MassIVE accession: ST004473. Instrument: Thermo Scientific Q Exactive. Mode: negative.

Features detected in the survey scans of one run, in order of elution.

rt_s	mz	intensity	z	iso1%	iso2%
225	157.998	4.0e5	-	-	-
225	255.103	8.5e4	1	17	-
225	242.221	1.1e5	-	-	-
225	181.077	6.8e4	-	-	-
226	225.186	1.0e5	-	-	-
227	179.035	1.0e5	-	-	-
227	186.104	1.4e5	1	16	-
229	134.025	1.0e5	-	-	-
229	158.125	2.8e5	-	-	-
229	257.240	8.3e4	-	-	-
229	255.105	5.3e4	-	-	-
229	143.991	4.8e4	-	-	-
229	149.969	4.5e4	-	-	-
229	215.052	3.6e4	-	-	-
230	105.979	8.4e4	-	-	-
230	357.938	3.8e4	-	-	-
231	191.108	8.7e4	-	-	-
232	213.186	1.5e5	-	-	-
232	239.060	1.1e5	-	-	-
232	241.073	9.6e4	-	-	-
232	367.358	8.1e4	-	-	-
232	145.087	7.5e4	-	-	-
232	158.956	6.5e4	-	-	-
232	214.109	5.6e4	-	-	-
232	683.584	4.7e4	-	-	-
232	115.007	8.6e4	-	-	-
232	339.927	5.4e4	-	-	-
233	113.055	3.3e5	-	-	-
233	157.999	1.4e5	-	-	-
233	87.003	3.9e4	-	-	-
233	182.046	7.8e4	-	-	-
233	95.010	4.1e4	-	-	-
234	81.046	1.1e5	-	-	-
234	160.954	5.9e4	-	-	-
234	133.077	3.5e4	-	-	-
235	121.944	1.4e5	-	-	-
235	396.349	1.2e5	-	-	-
235	165.041	1.1e5	-	-	-
236	205.160	6.9e4	-	-	-
236	107.050	6.7e4	-	-	-
236	220.179	3.8e4	-	-	-
236	168.065	3.9e4	-	-	-
237	98.949	2.9e5	-	-	-
237	162.056	1.7e5	1	12	-
237	161.044	1.0e5	-	-	-
237	223.029	9.8e4	-	-	-
237	391.289	5.4e4	-	-	-
237	328.110	4.4e4	-	-	-
237	298.247	4.3e4	-	-	-
237	160.060	3.9e4	-	-	-
237	381.374	3.7e4	-	-	-
238	167.061	3.6e5	1	7	-
238	330.919	3.3e5	1	22	36
238	258.921	2.4e5	-	-	-
238	141.011	8.2e4	-	-	-
238	329.923	7.7e4	-	-	-
238	213.015	7.2e4	-	-	-
238	196.025	4.4e4	-	-	-
238	337.312	3.9e4	-	-	-
238	313.079	3.8e4	-	-	-
239	159.056	3.8e5	-	-	-
239	143.062	7.2e4	-	-	-
239	133.992	4.8e4	-	-	-
239	249.088	3.6e4	-	-	-
240	297.244	2.2e5	-	-	-
240	173.004	1.4e5	-	-	-
240	401.088	7.3e4	-	-	-
240	167.035	6.1e4	-	-	-
240	512.269	5.1e4	-	-	-
240	321.211	5.0e4	-	-	-
240	213.964	4.9e4	-	-	-
240	337.206	4.4e4	-	-	-
240	166.051	3.7e5	1	8	-
240	293.180	2.2e5	-	-	-
240	421.227	2.0e5	1	22	-
240	185.155	1.5e5	1	12	-
240	309.175	1.5e5	-	-	-
240	110.976	1.4e5	-	-	-
240	132.082	1.4e5	-	-	-
240	203.083	1.1e5	-	-	-
240	187.098	1.0e5	-	-	-
240	353.201	8.3e4	-	-	-
240	295.228	8.3e4	-	-	-
240	300.115	7.4e4	-	-	-
240	279.164	7.1e4	-	-	-
240	108.046	6.0e4	-	-	-
240	161.036	5.8e4	-	-	-
240	241.039	5.6e4	-	-	-
240	95.976	4.9e4	-	-	-
240	168.030	4.9e4	-	-	-
240	243.054	4.9e4	-	-	-
240	117.929	4.6e4	-	-	-
240	141.046	4.3e4	-	-	-
240	185.028	4.3e4	-	-	-
240	397.227	4.1e4	-	-	-
240	307.195	3.5e4	-	-	-
241	116.929	3.7e5	-	-	-
241	136.040	1.4e5	-	-	-
241	248.080	1.1e5	2	25	-
241	191.980	8.9e4	-	-	-
241	100.946	8.1e4	-	-	-
241	108.022	8.0e4	-	-	-
241	248.034	7.6e4	-	-	-
241	131.071	7.4e4	-	-	-
241	135.945	6.0e4	-	-	-
241	147.012	5.9e4	-	-	-
241	172.143	5.8e4	-	-	-
241	329.153	5.7e4	-	-	-
241	158.028	5.6e4	-	-	-
241	463.284	5.3e4	-	-	-
241	150.056	5.0e4	-	-	-
241	140.986	3.8e4	-	-	-
242	217.062	3.8e5	-	-	-
242	393.278	2.8e5	1	25	27
242	173.072	2.8e5	-	-	-
242	365.247	2.4e5	1	16	51
242	116.004	2.2e5	-	-	-
242	327.077	2.1e5	-	-	-
242	97.965	1.7e5	-	-	-
242	369.069	1.6e5	-	-	-
242	84.009	1.4e5	-	-	-
242	144.035	1.2e5	-	-	-
242	289.102	1.1e5	-	-	-
242	372.304	9.9e4	-	-	-
242	181.992	8.0e4	-	-	-
242	99.962	7.1e4	-	-	-
242	200.093	7.1e4	-	-	-
242	146.032	7.0e4	-	-	-
242	99.009	6.4e4	-	-	-
242	132.954	6.0e4	-	-	-
242	254.071	5.6e4	-	-	-
242	279.161	5.3e4	-	-	-
242	241.181	5.3e4	-	-	-
242	170.051	5.0e4	-	-	-
242	201.103	4.8e4	-	-	-
242	267.197	3.6e4	-	-	-
242	255.197	3.5e4	-	-	-
244	254.023	4.0e5	-	-	-
244	146.061	3.6e5	1	10	-
244	93.035	2.9e5	-	-	-
244	162.020	2.7e5	-	-	-
244	229.044	1.7e5	-	-	-
244	165.019	1.6e5	-	-	-
244	131.038	1.4e5	-	-	-
244	222.011	1.3e5	-	-	-
244	409.093	1.3e5	-	-	-
244	171.004	1.1e5	-	-	-
244	169.007	1.1e5	-	-	-
244	299.260	9.3e4	-	-	-
244	149.061	9.3e4	-	-	-
244	208.044	9.0e4	-	-	-
244	187.055	8.4e4	-	-	-
244	226.005	7.4e4	-	-	-
244	117.983	6.8e4	-	-	-
244	118.066	6.5e4	-	-	-
244	332.479	6.2e4	-	-	-
244	253.145	4.1e4	-	-	-
244	99.973	4.1e4	-	-	-
244	189.067	3.7e4	-	-	-
244	311.223	3.6e4	-	-	-
245	329.483	3.6e5	-	-	-
245	248.980	3.5e5	-	-	-
245	125.946	3.5e5	-	-	-
245	123.949	3.3e5	-	-	-
245	255.055	3.2e5	-	-	-
245	328.485	3.1e5	-	-	-
245	301.983	3.0e5	-	-	-
245	330.482	2.9e5	-	-	-
245	199.970	2.6e5	-	-	-
245	116.051	2.4e5	-	-	-
245	303.980	2.3e5	-	-	-
245	250.977	2.3e5	-	-	-
245	246.983	2.2e5	-	-	-
245	356.984	2.2e5	-	-	-
245	214.072	2.1e5	-	-	-
245	233.003	2.1e5	-	-	-
245	462.990	2.0e5	-	-	-
245	195.089	2.0e5	-	-	-
245	354.987	2.0e5	-	-	-
245	355.985	2.0e5	-	-	-
245	283.097	2.0e5	-	-	-
245	106.923	2.0e5	-	-	-
245	108.920	1.8e5	-	-	-
245	327.486	1.6e5	-	-	-
245	464.987	1.4e5	-	-	-
245	331.480	1.3e5	-	-	-
245	271.228	1.3e5	-	-	-
245	299.986	1.2e5	-	-	-
245	156.030	1.1e5	-	-	-
245	91.967	1.0e5	-	-	-
245	127.944	9.5e4	-	-	-
245	305.977	9.3e4	-	-	-
245	257.052	9.1e4	-	-	-
245	358.981	8.5e4	-	-	-
245	357.982	8.3e4	-	-	-
245	178.950	7.9e4	-	-	-
245	409.987	7.8e4	-	-	-
245	515.993	7.6e4	-	-	-
245	124.040	7.4e4	-	-	-
245	155.083	6.7e4	-	-	-
245	252.974	6.7e4	-	-	-
245	110.917	6.5e4	-	-	-
245	517.990	6.5e4	-	-	-
245	165.056	6.4e4	-	-	-
245	407.990	6.4e4	-	-	-
245	128.072	5.9e4	-	-	-
245	231.066	5.8e4	-	-	-
245	213.150	5.7e4	-	-	-
245	184.052	5.5e4	-	-	-
245	283.192	5.2e4	-	-	-
245	209.046	4.7e4	-	-	-
245	199.134	4.6e4	-	-	-
245	285.208	3.9e4	-	-	-
247	247.120	4.0e5	-	-	-
247	219.078	2.7e5	-	-	-
247	164.035	2.6e5	-	-	-
247	766.541	2.2e5	-	-	-
247	165.078	1.4e5	-	-	-
247	460.993	1.4e5	-	-	-
247	267.091	1.0e5	-	-	-
247	762.509	9.9e4	1	48	-
247	279.099	9.0e4	-	-	-
247	738.509	7.4e4	-	-	-
247	333.112	7.3e4	-	-	-
247	263.115	6.6e4	-	-	-
247	299.092	6.6e4	-	-	-
247	137.083	6.5e4	-	-	-
247	183.041	6.5e4	-	-	-
247	285.094	5.6e4	-	-	-
247	324.136	5.4e4	-	-	-
247	185.118	5.2e4	-	-	-
247	116.080	4.2e4	-	-	-
247	458.996	3.9e4	-	-	-
248	844.564	1.3e5	1	54	29
248	816.532	1.1e5	1	51	23
248	840.578	8.8e4	1	49	-
248	868.608	8.2e4	1	55	-
248	840.533	6.6e4	-	-	-
248	342.080	5.9e4	-	-	-
248	297.135	4.8e4	-	-	-
248	215.015	3.8e4	-	-	-
251	172.958	5.4e4	-	-	-
251	816.577	5.2e4	-	-	-
251	193.108	4.6e4	-	-	-
253	76.970	1.7e5	-	-	-
253	135.895	1.6e5	-	-	-
253	187.051	1.3e5	-	-	-
253	118.001	1.3e5	-	-	-
253	119.947	8.6e4	-	-	-
253	132.900	7.7e4	-	-	-
253	250.982	6.5e4	-	-	-
253	792.533	6.5e4	1	52	-
253	96.977	5.9e4	-	-	-
253	137.892	5.6e4	-	-	-
253	209.934	4.3e4	-	-	-
253	156.999	4.0e4	-	-	-
254	219.176	2.9e5	-	-	-
254	258.921	2.7e5	-	-	-
254	179.038	2.1e5	-	-	-
254	173.004	2.0e5	-	-	-
254	210.932	1.6e5	-	-	-
254	312.909	1.3e5	1	24	38
254	276.932	1.2e5	-	-	-
254	216.078	1.2e5	-	-	-
254	156.001	5.8e4	-	-	-
254	194.906	5.3e4	-	-	-
254	174.964	5.2e4	-	-	-
254	92.899	4.0e4	-	-	-
256	224.008	1.5e5	-	-	-
256	276.978	1.0e5	-	-	-
256	130.996	9.8e4	-	-	-
256	329.923	9.1e4	-	-	-
256	95.980	7.5e4	-	-	-
256	150.887	7.4e4	-	-	-
256	257.925	7.2e4	-	-	-
256	152.884	6.5e4	-	-	-
256	220.971	4.2e4	-	-	-
256	259.921	4.2e4	-	-	-
256	300.968	4.2e4	-	-	-
256	184.000	4.0e4	-	-	-
256	182.003	3.8e4	-	-	-
256	236.033	3.7e4	-	-	-
256	254.939	3.5e4	-	-	-
257	181.062	2.5e5	-	-	-
257	128.999	1.4e5	-	-	-
259	98.967	2.4e5	-	-	-
259	220.179	4.7e4	-	-	-
259	166.984	3.8e4	-	-	-
259	278.975	3.8e4	-	-	-
260	252.055	8.4e4	-	-	-
260	92.956	4.2e4	-	-	-
260	167.066	3.7e4	-	-	-
261	531.124	1.3e5	1	29	98
261	406.428	8.7e4	-	-	-
261	378.137	4.6e4	-	-	-
261	78.986	4.6e4	-	-	-
261	535.118	4.1e4	-	-	-
261	584.128	3.8e4	-	-	-
263	442.144	1.3e5	1	23	31
263	586.125	6.3e4	-	-	-
263	478.121	5.3e4	-	-	-
264	405.909	7.3e4	-	-	-
264	180.067	4.2e4	-	-	-
266	172.088	1.6e5	1	13	-
272	124.052	2.0e5	-	-	-
273	198.935	7.6e4	-	-	-
273	202.929	4.5e4	-	-	-
276	146.025	2.9e5	-	-	-
276	205.062	2.3e5	1	10	-
276	187.051	7.8e4	-	-	-
276	241.039	4.5e4	-	-	-
284	148.041	3.4e5	-	-	-
284	109.041	1.6e5	-	-	-
286	136.040	5.3e4	-	-	-
291	158.046	2.2e5	-	-	-
294	335.126	1.3e5	-	-	-
294	184.062	6.1e4	-	-	-
295	371.102	5.7e4	-	-	-
295	283.084	5.3e4	-	-	-
309	885.551	5.0e4	1	66	-
309	70.965	3.9e4	-	-	-
309	143.028	3.8e4	-	-	-
309	141.030	3.7e4	-	-	-
311	179.038	1.1e5	-	-	-
317	140.922	5.0e4	-	-	-
317	142.918	4.7e4	-	-	-
317	195.889	4.3e4	-	-	-
322	179.038	9.2e4	-	-	-
326	702.503	3.7e4	-	-	-
326	732.999	3.6e4	-	-	-
328	728.007	3.9e4	-	-	-
329	627.991	4.6e4	-	-	-
332	70.965	4.4e4	-	-	-
332	141.030	3.8e4	-	-	-
332	838.340	3.7e4	-	-	-
333	301.108	6.3e4	-	-	-
333	915.513	3.6e4	-	-	-
338	698.662	3.8e4	-	-	-
339	145.051	3.8e4	-	-	-
341	70.927	5.3e4	-	-	-
342	335.125	1.2e5	-	-	-
345	371.102	6.5e4	-	-	-
348	145.051	3.8e4	-	-	-
350	945.512	3.5e4	-	-	-
351	499.323	4.2e4	-	-	-
351	137.025	3.5e4	-	-	-
352	755.507	5.3e4	-	-	-
352	447.985	4.6e4	-	-	-
352	355.485	4.2e4	-	-	-
352	696.332	3.9e4	-	-	-
354	841.336	4.9e4	-	-	-
354	627.991	4.6e4	-	-	-
354	759.501	4.3e4	-	-	-
354	499.989	4.2e4	-	-	-
354	925.013	3.9e4	-	-	-
355	820.340	4.0e4	-	-	-
357	391.654	4.2e4	-	-	-
358	604.998	6.1e4	-	-	-
358	942.680	4.0e4	-	-	-
358	534.326	3.8e4	-	-	-
361	703.502	5.9e4	-	-	-
361	461.659	5.8e4	-	-	-
361	732.665	4.6e4	-	-	-
361	890.012	4.2e4	-	-	-
361	982.010	3.6e4	-	-	-
361	464.487	3.6e4	-	-	-
364	836.510	6.1e4	-	-	-
364	696.998	4.2e4	-	-	-
364	649.499	4.1e4	-	-	-
364	840.503	3.9e4	-	-	-
365	408.655	5.7e4	-	-	-
365	622.665	4.9e4	-	-	-
365	916.513	4.9e4	-	-	-
367	620.003	5.8e4	-	-	-
368	696.333	5.3e4	-	-	-
370	944.512	5.6e4	-	-	-
370	819.673	4.7e4	-	-	-
370	891.010	4.2e4	-	-	-
371	677.999	8.3e4	-	-	-
371	841.336	6.3e4	-	-	-
371	205.039	5.8e4	-	-	-
371	946.675	4.6e4	-	-	-
371	520.985	4.4e4	-	-	-
371	390.988	4.4e4	-	-	-
373	167.997	9.7e4	-	-	-
373	70.927	8.4e4	-	-	-
373	943.346	5.9e4	-	-	-
373	929.008	4.9e4	-	-	-
373	89.943	3.9e4	-	-	-
373	149.997	3.9e4	-	-	-
374	248.080	6.2e4	-	-	-
374	567.000	5.7e4	-	-	-
374	207.044	5.7e4	-	-	-
374	137.024	4.1e4	-	-	-
376	227.087	6.8e4	-	-	-
376	946.509	4.7e4	-	-	-
376	593.501	4.7e4	-	-	-
376	180.947	4.0e4	-	-	-
376	123.065	3.7e4	-	-	-
377	925.013	7.4e4	-	-	-
